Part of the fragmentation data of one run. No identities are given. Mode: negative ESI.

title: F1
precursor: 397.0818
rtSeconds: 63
mz_array: [59.0129, 71.0165, 78.9194, 80.9166, 96.9569, 143.1137, 220.1409, 221.1532, 231.1689, 236.0893, 275.1646]
intensity_array: [0.67, 0.33, 0.67, 0.33, 0.33, 0.33, 0.33, 1.00, 0.33, 0.33, 0.67]

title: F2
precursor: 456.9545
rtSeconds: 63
mz_array: [146.9702, 236.0957, 293.1762, 353.0431, 354.0445, 355.0446, 355.0684, 372.0616, 373.0651, 375.0326, 397.1989]
intensity_array: [0.04, 0.09, 0.04, 1.00, 0.09, 0.09, 0.04, 0.04, 0.04, 0.13, 0.04]

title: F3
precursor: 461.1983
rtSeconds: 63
mz_array: [78.9181, 80.9153, 99.0070, 129.0528, 160.8443, 221.1470, 236.1022, 293.1690, 293.1834, 353.0247, 353.0326]
intensity_array: [0.50, 0.75, 0.25, 1.00, 0.25, 0.50, 1.00, 0.25, 0.25, 0.25, 0.25]

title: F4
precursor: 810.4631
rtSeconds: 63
mz_array: [78.9194, 220.1430, 221.1595, 236.1066, 253.2165, 353.0537, 714.4968, 714.5231, 716.4776, 716.5227, 716.5641, 717.5123, 747.5125, 758.5635]
intensity_array: [0.32, 0.16, 0.16, 0.32, 0.32, 0.16, 0.32, 0.16, 0.16, 1.00, 0.16, 0.16, 0.16, 0.16]

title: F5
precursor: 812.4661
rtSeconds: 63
mz_array: [80.9141, 253.2165, 714.4968, 716.5227, 716.6055, 717.5273, 717.5574, 718.5327, 738.4811, 738.5117, 810.4279, 810.4439, 810.5239, 812.4693]
intensity_array: [0.05, 0.05, 0.05, 1.00, 0.05, 0.10, 0.05, 0.10, 0.05, 0.05, 0.05, 0.05, 0.10, 0.10]

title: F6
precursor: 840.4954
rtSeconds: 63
mz_array: [80.9065, 80.9141, 108.8936, 253.2098, 253.2188, 255.2351, 281.2464, 303.2213, 716.4588, 716.5303, 718.5327, 738.5041, 744.5535, 744.6033, 745.5622, 746.5601, 766.5256, 840.5029]
intensity_array: [0.06, 0.17, 0.06, 0.06, 0.06, 0.11, 0.17, 0.11, 0.06, 0.28, 0.06, 0.06, 1.00, 0.11, 0.11, 0.22, 0.27, 0.29]

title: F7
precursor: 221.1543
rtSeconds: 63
mz_array: [59.0108, 59.0151, 61.9888, 71.0497, 78.9207, 80.9167, 99.9264, 116.9313, 148.0506, 149.0576, 149.0679, 164.0862, 205.1186, 205.1367, 206.1260]
intensity_array: [0.25, 0.25, 0.25, 0.25, 0.75, 1.00, 0.25, 0.25, 0.25, 0.75, 0.25, 0.50, 0.50, 0.25, 0.75]

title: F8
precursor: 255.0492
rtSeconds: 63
mz_array: [59.0140, 78.9207, 80.9129, 94.9721, 96.9597, 149.0903, 151.0077, 176.8154, 184.0477, 206.1220, 212.0486, 220.1432, 220.7587, 221.1493, 237.2222, 255.0468]
intensity_array: [0.50, 1.00, 0.50, 0.50, 0.50, 0.50, 0.50, 0.50, 0.50, 1.00, 1.00, 0.50, 0.50, 1.00, 0.50, 0.50]

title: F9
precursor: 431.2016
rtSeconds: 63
mz_array: [78.9194, 115.0367, 129.0497, 158.8459, 221.1472, 223.0213, 236.1089, 353.0303, 353.0593, 395.3979]
intensity_array: [0.31, 0.16, 0.16, 0.16, 0.16, 0.16, 0.63, 0.16, 1.00, 0.16]

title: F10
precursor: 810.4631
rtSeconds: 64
mz_array: [78.9182, 106.9784, 227.2040, 281.2396, 714.4976, 716.4821, 716.5272, 717.5167, 758.5875, 810.4607]
intensity_array: [0.40, 0.13, 0.13, 0.13, 0.27, 0.13, 1.00, 0.13, 0.13, 0.27]

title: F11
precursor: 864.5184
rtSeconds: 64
mz_array: [78.9157, 255.2331, 281.2443, 327.2167, 327.2345, 714.4976, 714.5389, 716.4896, 768.5389, 768.5895, 770.5502, 770.5931, 771.5764, 790.5198, 790.5553, 791.5433, 810.5127, 864.5244]
intensity_array: [0.35, 0.12, 0.23, 0.12, 0.12, 0.12, 0.12, 0.35, 0.23, 0.23, 0.87, 1.00, 0.23, 0.69, 0.46, 0.23, 0.23, 0.35]

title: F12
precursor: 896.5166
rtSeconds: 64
mz_array: [129.0545, 138.8760, 327.2294, 716.5159, 768.5428, 769.5599, 770.5229, 770.5659, 771.5569, 790.5356, 800.5825, 802.5715, 822.5824, 846.6172, 850.5139, 864.3716, 864.4583, 864.5575]
intensity_array: [0.55, 0.18, 0.18, 0.18, 0.18, 0.18, 0.18, 1.00, 0.18, 0.92, 0.18, 0.37, 0.18, 0.18, 0.18, 0.18, 0.37, 0.37]

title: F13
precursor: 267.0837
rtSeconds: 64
mz_array: [59.0151, 78.9145, 80.9129, 80.9205, 80.9647, 96.9556, 98.9568, 114.9342, 115.0397, 129.0513, 171.1001, 171.1368, 182.8240, 233.1495, 233.1624]
intensity_array: [0.33, 0.67, 0.67, 1.00, 0.33, 0.33, 0.33, 0.33, 0.67, 1.00, 0.67, 0.67, 0.33, 0.67, 0.67]

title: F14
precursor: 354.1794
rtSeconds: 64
mz_array: [59.0130, 61.9866, 79.9589, 80.9180, 80.9647, 93.0308, 94.0405, 195.0405, 196.0406, 198.0584, 244.0796, 256.0846, 272.0805, 273.0874, 274.0960, 290.0811, 290.0906, 326.0434]
intensity_array: [0.15, 0.15, 1.00, 0.15, 0.31, 0.77, 0.46, 0.46, 0.31, 0.15, 0.15, 0.15, 0.31, 0.31, 0.77, 0.62, 0.31, 0.31]

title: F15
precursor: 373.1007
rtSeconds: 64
mz_array: [59.0140, 61.9888, 78.9170, 80.9230, 93.0375, 129.0545, 156.9936, 157.9935, 158.9841, 236.1025, 273.0804, 274.0821, 290.0835, 294.6870, 354.0289, 354.0607, 355.0290]
intensity_array: [0.11, 0.06, 1.00, 0.11, 0.11, 0.06, 0.06, 0.06, 0.06, 0.06, 0.06, 0.06, 0.06, 0.06, 0.11, 0.32, 0.06]

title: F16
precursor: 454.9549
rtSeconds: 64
mz_array: [80.9205, 129.0577, 182.8126, 283.2698, 351.0319, 353.0144, 353.0461, 354.0554, 375.0166, 375.0466, 376.0296]
intensity_array: [0.05, 0.09, 0.05, 0.05, 0.05, 0.05, 1.00, 0.19, 0.09, 0.05, 0.05]

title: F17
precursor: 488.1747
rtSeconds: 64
mz_array: [78.9145, 129.0593, 130.0557, 158.8424, 162.0192, 180.8251, 182.8202, 353.0329, 353.0461, 354.0475, 371.0544, 442.0043]
intensity_array: [0.67, 0.33, 0.33, 0.67, 0.33, 0.33, 0.33, 0.67, 1.00, 0.33, 0.33, 0.33]

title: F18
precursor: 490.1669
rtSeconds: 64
mz_array: [78.9170, 80.9167, 129.0529, 160.8284, 160.8409, 182.8240, 184.8320, 371.0733]
intensity_array: [1.00, 0.75, 0.50, 0.25, 0.75, 0.75, 0.50, 0.25]

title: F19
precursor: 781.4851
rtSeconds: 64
mz_array: [78.9220, 180.8194, 353.0382, 685.5199, 687.5449, 687.5706, 688.4995, 731.5182, 731.5676]
intensity_array: [0.25, 0.13, 0.13, 0.13, 1.00, 0.38, 0.13, 0.13, 0.13]

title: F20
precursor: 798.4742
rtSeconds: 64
mz_array: [253.2168, 281.2608, 304.2379, 309.2707, 685.5309, 687.5301, 687.5485, 687.5817, 702.5142, 702.5439, 702.5700, 704.5043, 716.5159, 731.5372, 746.5301, 781.4474, 781.4750, 781.5182]
intensity_array: [0.40, 0.20, 0.20, 0.20, 0.40, 1.00, 0.80, 0.20, 0.40, 0.60, 0.40, 0.20, 0.20, 0.20, 0.20, 0.20, 0.40, 0.20]

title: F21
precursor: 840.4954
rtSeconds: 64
mz_array: [80.9142, 281.2443, 744.5619, 745.5476, 745.5782, 746.5685, 766.5574, 790.5474, 798.5322, 798.5482, 798.5918, 799.5411, 840.4875]
intensity_array: [0.12, 0.07, 1.00, 0.07, 0.07, 0.25, 0.29, 0.09, 0.05, 0.07, 0.07, 0.05, 0.25]

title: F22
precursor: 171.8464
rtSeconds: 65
mz_array: [61.9856, 80.9193, 117.0514, 141.0404, 143.0651, 144.0467, 171.8454]
intensity_array: [0.25, 1.00, 0.25, 0.25, 0.25, 0.50, 0.50]

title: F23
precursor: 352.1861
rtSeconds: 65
mz_array: [61.9856, 79.9552, 80.9660, 93.0362, 155.9900, 156.9937, 163.8937, 181.0558, 195.0445, 231.0752, 256.2310, 271.0572, 271.0780, 272.0737, 272.0969, 273.0945, 289.0698, 289.0889]
intensity_array: [0.08, 0.39, 0.24, 1.00, 0.08, 0.24, 0.08, 0.08, 0.31, 0.08, 0.08, 0.08, 0.31, 0.08, 0.31, 0.52, 0.16, 0.31]

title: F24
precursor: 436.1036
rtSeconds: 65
mz_array: [78.9195, 79.9565, 80.9180, 93.0281, 129.0562, 162.8413, 181.0577, 195.0425, 221.1557, 271.0688, 273.0829, 289.0817, 325.0422, 351.0216, 352.0201, 353.0463, 375.0196, 376.0244]
intensity_array: [0.26, 0.17, 0.46, 0.09, 0.26, 0.17, 0.09, 0.09, 0.09, 0.09, 0.09, 0.17, 0.09, 0.09, 0.09, 1.00, 0.09, 0.17]

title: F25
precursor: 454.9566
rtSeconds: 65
mz_array: [80.9142, 353.0437, 354.0450, 375.0359, 436.2833]
intensity_array: [0.07, 1.00, 0.07, 0.19, 0.07]

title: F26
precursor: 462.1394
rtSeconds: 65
mz_array: [78.9195, 79.9539, 80.9142, 129.0546, 160.8446, 184.8188, 221.1640, 236.0896, 237.1098, 353.0490, 353.0595, 354.0424, 360.2162, 375.0223]
intensity_array: [0.66, 0.16, 1.00, 0.33, 0.49, 0.16, 0.16, 0.16, 0.16, 0.82, 0.33, 0.16, 0.16, 0.16]

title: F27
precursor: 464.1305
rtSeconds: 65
mz_array: [78.9145, 78.9220, 80.9180, 162.8323]
intensity_array: [0.20, 0.20, 1.00, 0.40]

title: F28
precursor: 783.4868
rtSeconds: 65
mz_array: [285.1152, 583.2115, 687.4863, 687.5342, 688.5220, 688.5367, 689.5215, 689.5547, 690.4922, 690.5624, 701.5168, 731.5187, 731.5605, 783.4879]
intensity_array: [0.13, 0.13, 0.25, 1.00, 0.25, 0.25, 0.25, 0.25, 0.13, 0.13, 0.13, 0.25, 0.13, 0.25]

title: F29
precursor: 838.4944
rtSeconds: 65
mz_array: [78.9220, 80.9155, 281.2421, 687.5416, 742.5240, 743.5313, 744.5623, 745.5596, 745.5864, 764.5013, 764.5596, 783.5390]
intensity_array: [0.14, 0.07, 0.07, 0.14, 0.17, 0.14, 1.00, 0.11, 0.07, 0.07, 0.07, 0.07]

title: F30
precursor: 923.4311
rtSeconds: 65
mz_array: [129.0562, 130.0574, 146.9688, 155.1103, 163.0332, 163.8919, 165.8875, 165.9002, 281.2445, 687.5342, 688.5404, 742.5240, 742.5891, 744.5547, 745.5634, 764.5129, 838.4930, 923.4316]
intensity_array: [0.16, 0.08, 0.08, 0.08, 0.08, 0.23, 0.08, 0.08, 0.31, 0.23, 0.08, 0.39, 0.08, 1.00, 0.23, 0.16, 0.43, 0.16]

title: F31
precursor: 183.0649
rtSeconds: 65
mz_array: [57.0393, 78.9195, 79.9565, 80.9167, 96.9584, 101.0604, 109.0199, 139.0782, 148.9908]
intensity_array: [0.06, 0.87, 0.06, 1.00, 0.06, 0.06, 0.18, 0.06, 0.06]

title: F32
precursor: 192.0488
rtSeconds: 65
mz_array: [74.0078, 78.9170, 80.9129, 94.0065, 177.0884]
intensity_array: [1.00, 0.67, 0.33, 0.33, 0.33]

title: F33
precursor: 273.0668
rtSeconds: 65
mz_array: [61.0279, 80.9180, 96.9570, 233.1539]
intensity_array: [0.33, 1.00, 1.00, 1.00]

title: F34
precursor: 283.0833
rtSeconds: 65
mz_array: [41.9973, 61.9878, 78.9195, 83.0465, 90.9956, 96.9584, 129.0609, 180.8271, 240.0572]
intensity_array: [0.50, 1.00, 1.00, 0.50, 0.50, 0.50, 1.00, 0.50, 1.00]

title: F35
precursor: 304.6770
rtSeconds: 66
mz_array: [59.0119, 78.9145, 80.9193, 129.0514, 141.0104, 265.2474, 283.2558]
intensity_array: [0.20, 0.40, 0.80, 0.20, 0.20, 0.20, 1.00]

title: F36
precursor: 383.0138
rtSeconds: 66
mz_array: [78.9170, 79.9577, 80.9155, 80.9673, 93.0322, 129.0514, 195.0425, 243.0797, 271.0757, 273.0829, 289.0841, 353.0437]
intensity_array: [0.06, 0.06, 0.06, 0.06, 0.09, 0.06, 0.09, 0.06, 0.06, 0.09, 0.09, 1.00]

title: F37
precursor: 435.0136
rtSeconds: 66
mz_array: [78.9158, 78.9594, 80.9193, 110.9844, 129.0562, 130.0606, 160.8410, 282.0982, 314.9730, 353.0569, 375.0250]
intensity_array: [0.60, 0.20, 0.60, 0.40, 1.00, 0.20, 0.20, 0.20, 0.20, 0.60, 0.80]

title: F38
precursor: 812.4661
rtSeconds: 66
mz_array: [78.9195, 80.9180, 227.1999, 253.2236, 353.0595, 403.2489, 435.2596, 435.2860, 716.5013, 716.5652, 717.5096, 718.5150, 718.5300, 812.4666]
intensity_array: [0.32, 0.64, 0.16, 0.16, 0.16, 0.16, 0.16, 0.48, 1.00, 0.16, 0.16, 0.32, 0.32, 0.32]

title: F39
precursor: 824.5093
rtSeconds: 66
mz_array: [61.9889, 78.9158, 281.2421, 303.2341, 375.0332, 716.4750, 716.5502, 717.4946, 728.5497, 728.5877, 730.5081, 730.5423, 731.5719, 738.5090, 750.5017, 750.5441, 750.5787, 824.5104]
intensity_array: [0.20, 0.40, 0.40, 0.40, 0.20, 0.20, 0.80, 0.20, 0.80, 0.40, 0.20, 0.80, 0.20, 0.40, 0.40, 1.00, 0.40, 0.60]

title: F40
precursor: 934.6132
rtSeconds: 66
mz_array: [129.0593, 146.9568, 303.2365, 716.5314, 718.5300, 728.5384, 728.5649, 730.5385, 731.5605, 750.5325, 750.5710, 751.5145, 772.5725, 774.5305, 824.3934, 824.4821, 934.6097, 934.6269]
intensity_array: [0.48, 0.16, 0.16, 0.32, 0.16, 0.32, 0.32, 0.48, 0.16, 0.48, 0.16, 0.16, 0.32, 0.32, 0.32, 0.32, 0.48, 1.00]

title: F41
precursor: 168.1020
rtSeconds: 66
mz_array: [42.0000, 52.0187, 61.9845, 78.9183]
intensity_array: [0.32, 0.16, 0.16, 1.00]

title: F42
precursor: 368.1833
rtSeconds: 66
mz_array: [78.9170, 80.9155]
intensity_array: [1.00, 0.50]

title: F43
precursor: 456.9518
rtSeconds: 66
mz_array: [83.0503, 129.0562, 152.9983, 351.9384, 353.0095, 353.0570, 354.0478, 355.0612, 356.0282, 372.0460, 375.0333, 375.0551, 377.0333]
intensity_array: [0.05, 0.05, 0.05, 0.05, 0.05, 1.00, 0.05, 0.20, 0.05, 0.05, 0.25, 0.10, 0.10]

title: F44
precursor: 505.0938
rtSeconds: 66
mz_array: [129.0578, 353.0438, 354.0663, 375.0306, 376.0245]
intensity_array: [0.07, 0.89, 0.07, 1.00, 0.07]

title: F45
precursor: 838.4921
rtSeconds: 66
mz_array: [78.9183, 80.9180, 255.2289, 281.2399, 742.5434, 743.5201, 744.5396, 745.5483, 745.5790, 764.5093, 764.5365, 838.4893]
intensity_array: [0.11, 0.08, 0.06, 0.12, 0.27, 0.06, 1.00, 0.11, 0.10, 0.08, 0.08, 0.21]

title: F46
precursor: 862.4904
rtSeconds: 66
mz_array: [129.0562, 130.0606, 281.2517, 742.5587, 743.5239, 743.5469, 744.5588, 745.5406, 764.5210, 766.5193, 766.5465, 768.5358, 788.5109, 788.5425, 788.5622, 838.4933, 838.5259, 862.4979]
intensity_array: [0.36, 0.17, 0.17, 0.46, 0.11, 0.11, 1.00, 0.22, 0.17, 0.17, 0.22, 0.22, 0.11, 0.22, 0.17, 0.22, 0.11, 0.22]

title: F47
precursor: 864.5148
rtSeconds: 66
mz_array: [78.9158, 281.2469, 283.2440, 327.2271, 327.2373, 742.5396, 744.5358, 766.5115, 768.5513, 769.5528, 770.5588, 771.5499, 771.5811, 788.5543, 790.5324, 791.5560, 862.6299, 864.5253]
intensity_array: [0.09, 0.12, 0.06, 0.06, 0.09, 0.06, 0.06, 0.06, 0.20, 0.06, 1.00, 0.06, 0.12, 0.06, 0.74, 0.12, 0.12, 0.36]

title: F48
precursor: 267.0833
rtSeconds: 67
mz_array: [59.0163, 61.9889, 78.9208, 80.9168, 96.9598, 98.9499, 113.0605, 115.0383, 119.0483, 129.0578, 137.0179, 137.0261, 165.8930, 171.1021, 171.1389]
intensity_array: [0.12, 0.25, 0.37, 0.37, 0.12, 0.12, 0.12, 0.66, 0.12, 1.00, 0.37, 0.12, 0.12, 0.12, 0.12]

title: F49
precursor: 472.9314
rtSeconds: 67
mz_array: [59.0109, 80.9130, 80.9648, 115.0398, 129.0610, 156.0761, 163.8956, 165.8948, 182.8185, 353.0491, 353.0755, 354.0399, 355.0399, 371.0656, 371.0845, 372.0542, 391.0043]
intensity_array: [0.05, 0.05, 0.05, 0.05, 0.11, 0.05, 0.05, 0.11, 0.05, 1.00, 0.05, 0.11, 0.11, 0.38, 0.05, 0.05, 0.11]

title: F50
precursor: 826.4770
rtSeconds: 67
mz_array: [80.9155, 281.2564, 303.2244, 304.2333, 305.2415, 353.0438, 353.0597, 371.0466, 722.5019, 730.5464, 732.5340, 732.5720, 744.5396, 744.5894, 752.5551, 752.5975, 774.5425, 776.5577]
intensity_array: [0.18, 0.18, 0.09, 0.09, 0.18, 0.18, 0.18, 0.09, 0.09, 0.54, 0.26, 0.18, 0.26, 0.26, 1.00, 0.18, 0.18, 0.18]

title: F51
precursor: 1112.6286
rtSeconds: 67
mz_array: [163.8956, 281.0891, 353.0464, 380.9258, 728.2732, 730.5122, 730.5806, 732.5150, 732.5645, 752.5050, 752.5629, 774.5620, 776.5381, 776.5734, 826.4525, 826.5293, 826.5818, 1112.6243]
intensity_array: [0.10, 0.10, 1.00, 0.10, 0.10, 0.19, 0.19, 0.19, 0.19, 0.10, 0.51, 0.10, 0.10, 0.10, 0.19, 0.29, 0.19, 0.85]

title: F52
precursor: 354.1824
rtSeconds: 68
mz_array: [59.0130, 61.9911, 78.9182, 79.9564, 80.9648, 81.9501, 93.0335, 94.0378, 129.0545, 156.9955, 182.0687, 195.0405, 196.0485, 272.0829, 273.0851, 274.0985, 290.0860, 337.0474]
intensity_array: [0.05, 0.08, 0.05, 0.50, 0.18, 0.11, 1.00, 0.19, 0.11, 0.08, 0.08, 0.13, 0.27, 0.13, 0.24, 0.73, 0.32, 0.08]

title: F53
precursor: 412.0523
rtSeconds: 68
mz_array: [41.9973, 78.9170, 79.9552, 80.9129, 93.0294, 125.0931, 129.0466, 140.0758, 146.9704, 165.8857, 181.0728, 252.1938, 260.0371, 324.1712, 334.3057, 354.0476, 355.0530, 376.0270]
intensity_array: [0.05, 0.42, 0.05, 0.09, 0.05, 0.05, 0.05, 0.05, 0.09, 0.05, 0.05, 0.09, 0.09, 0.09, 0.09, 1.00, 0.09, 0.14]

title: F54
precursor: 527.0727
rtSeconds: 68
mz_array: [129.0577, 375.0276, 376.0352]
intensity_array: [0.08, 1.00, 0.08]

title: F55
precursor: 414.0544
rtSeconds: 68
mz_array: [79.9564, 80.9155, 93.0335, 195.0445, 273.0944, 289.0912, 353.0515, 354.0502]
intensity_array: [0.05, 0.08, 0.06, 0.06, 0.05, 0.05, 1.00, 0.05]

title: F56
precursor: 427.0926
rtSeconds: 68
mz_array: [59.0130, 61.9844, 61.9944, 74.0235, 78.9170, 80.9142, 129.0481, 129.0593, 146.9670, 165.8911, 169.0186, 171.0413, 211.1064, 227.0961, 339.1479, 353.0542, 355.1404, 393.3025]
intensity_array: [0.67, 0.33, 0.67, 0.33, 0.67, 0.67, 0.33, 1.00, 0.33, 0.33, 0.33, 0.67, 0.67, 1.00, 1.00, 0.67, 0.67, 0.67]

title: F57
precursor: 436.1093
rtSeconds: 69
mz_array: [78.9170, 80.9155, 110.9858, 129.0609, 162.8413, 376.0270]
intensity_array: [0.15, 1.00, 0.07, 0.07, 0.25, 0.07]

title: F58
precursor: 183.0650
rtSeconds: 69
mz_array: [78.9195, 79.9564, 80.9155, 99.9264, 101.0618, 137.0112, 139.0781]
intensity_array: [1.00, 0.07, 0.80, 0.14, 0.14, 0.07, 0.20]

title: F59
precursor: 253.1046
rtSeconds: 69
mz_array: [59.0108, 78.9207, 80.9129, 80.9205, 96.0074, 137.0095, 139.0698, 157.1187, 171.0983, 171.8380]
intensity_array: [0.33, 1.00, 0.67, 0.33, 0.33, 0.33, 0.33, 0.33, 0.33, 0.33]

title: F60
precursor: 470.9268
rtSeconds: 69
mz_array: [61.9911, 78.9157, 80.9205, 163.8937, 165.8911, 353.0198, 353.0489, 354.0291, 354.0449, 375.0276, 391.0152]
intensity_array: [0.13, 0.06, 0.13, 0.06, 0.06, 0.06, 1.00, 0.06, 0.19, 0.06, 0.13]

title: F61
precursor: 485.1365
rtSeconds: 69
mz_array: [74.0066, 80.9180, 129.0561, 180.0381, 182.8165, 192.0496, 245.0663, 353.0515, 353.0647]
intensity_array: [0.25, 0.50, 0.38, 0.12, 0.12, 1.00, 0.12, 0.38, 0.12]

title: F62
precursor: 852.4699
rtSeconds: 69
mz_array: [92.9251, 281.2444, 285.1175, 329.2482, 700.5158, 756.5341, 756.5688, 756.5920, 758.5374, 758.5992, 770.5622, 775.5512, 777.5677, 778.5555, 779.5752, 802.5917, 852.4576, 852.4741]
intensity_array: [0.06, 0.06, 0.13, 0.06, 0.06, 0.19, 0.19, 0.13, 0.06, 0.06, 0.06, 0.06, 0.19, 1.00, 0.06, 0.13, 0.19, 0.13]

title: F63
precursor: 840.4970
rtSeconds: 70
mz_array: [80.9142, 281.2444, 744.5544, 745.5401, 746.5572, 766.5343, 790.5358, 840.4918]
intensity_array: [0.13, 0.07, 1.00, 0.08, 0.14, 0.34, 0.07, 0.29]

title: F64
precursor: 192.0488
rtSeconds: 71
mz_array: [59.0162, 74.0066, 78.9182, 80.9192, 95.0091, 106.9784, 121.0265, 139.0715]
intensity_array: [0.67, 1.00, 0.67, 1.00, 0.33, 0.33, 0.67, 0.67]

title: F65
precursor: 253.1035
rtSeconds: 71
mz_array: [71.9909, 129.0497, 157.1257, 171.1038]
intensity_array: [0.50, 0.50, 1.00, 1.00]

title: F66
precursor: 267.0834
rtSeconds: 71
mz_array: [61.9855, 78.9220, 96.9611, 115.0412, 118.0355, 129.0545, 166.0142, 171.1001, 171.1369]
intensity_array: [0.25, 0.25, 0.25, 1.00, 0.25, 1.00, 0.25, 0.25, 0.25]

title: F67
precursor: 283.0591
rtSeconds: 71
mz_array: [41.9991, 61.9866, 115.0352, 129.0577, 178.8391, 180.8214, 198.0644, 240.0571, 240.0702, 241.0662, 265.0551]
intensity_array: [1.00, 0.33, 0.33, 0.67, 0.33, 0.33, 0.33, 0.33, 0.33, 0.33, 0.33]

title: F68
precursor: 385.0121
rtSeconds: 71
mz_array: [59.0119, 74.0186, 78.9157, 79.9564, 80.9142, 129.0529, 130.0605, 163.8955, 232.9608, 250.2473, 283.2652, 307.2675, 339.2644, 351.2637]
intensity_array: [0.33, 0.33, 0.33, 0.67, 0.67, 0.33, 0.33, 0.67, 0.67, 0.67, 0.33, 1.00, 0.67, 0.67]

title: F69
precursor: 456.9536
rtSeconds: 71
mz_array: [78.9182, 129.0465, 307.2675, 351.9435, 353.0462, 354.0449, 354.0608, 355.0371, 374.9950, 375.0331, 377.0222]
intensity_array: [0.08, 0.04, 0.08, 0.04, 1.00, 0.08, 0.08, 0.08, 0.04, 0.44, 0.04]

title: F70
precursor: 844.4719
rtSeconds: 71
mz_array: [281.2491, 353.0462, 353.0647, 770.5739, 771.5884]
intensity_array: [0.08, 0.10, 0.07, 1.00, 0.08]

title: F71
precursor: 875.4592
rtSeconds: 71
mz_array: [61.9878, 115.0457, 116.9222, 129.0545, 130.0573, 281.0936, 281.2468, 731.5337, 745.5824, 750.5477, 770.5622, 771.5416, 771.5689, 801.5610, 802.5559, 844.5786, 844.6317, 875.4538]
intensity_array: [0.06, 0.18, 0.06, 0.28, 0.06, 0.06, 0.09, 0.06, 0.06, 0.09, 1.00, 0.06, 0.06, 0.09, 0.06, 0.09, 0.09, 0.17]

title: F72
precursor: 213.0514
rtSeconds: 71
mz_array: [45.9898, 78.9195, 80.9167, 80.9648, 96.9556, 129.0577, 144.0433, 153.0226, 183.0408]
intensity_array: [0.50, 1.00, 1.00, 0.50, 0.50, 1.00, 0.50, 0.50, 0.50]

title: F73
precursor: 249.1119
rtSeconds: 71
mz_array: [61.9866, 78.9182, 80.9142, 129.0529, 134.0374, 163.8955, 169.8398, 184.9945, 207.0005, 233.1582]
intensity_array: [0.25, 0.75, 1.00, 0.25, 0.25, 0.25, 0.25, 0.25, 0.25, 0.75]

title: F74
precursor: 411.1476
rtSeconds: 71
mz_array: [59.0130, 61.9855, 78.9182, 80.9192, 129.0577, 155.0612, 167.8496, 195.1210, 209.1084, 215.0589, 243.0906, 309.1670, 323.1702, 333.2916, 353.0383, 365.2740, 375.0276, 376.0379]
intensity_array: [0.13, 0.13, 0.52, 0.39, 0.26, 0.13, 0.13, 0.26, 0.26, 0.13, 0.13, 0.39, 0.26, 0.26, 1.00, 0.26, 0.88, 0.26]

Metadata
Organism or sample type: Homo sapiens
MS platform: ABI Sciex 6600 TripleTOF
Preparation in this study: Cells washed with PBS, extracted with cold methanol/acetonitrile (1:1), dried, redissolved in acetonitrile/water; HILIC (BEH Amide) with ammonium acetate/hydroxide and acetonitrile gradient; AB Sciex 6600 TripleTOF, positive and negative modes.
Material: Cultured cells
Strain: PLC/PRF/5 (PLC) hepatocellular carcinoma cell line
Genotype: wild type
This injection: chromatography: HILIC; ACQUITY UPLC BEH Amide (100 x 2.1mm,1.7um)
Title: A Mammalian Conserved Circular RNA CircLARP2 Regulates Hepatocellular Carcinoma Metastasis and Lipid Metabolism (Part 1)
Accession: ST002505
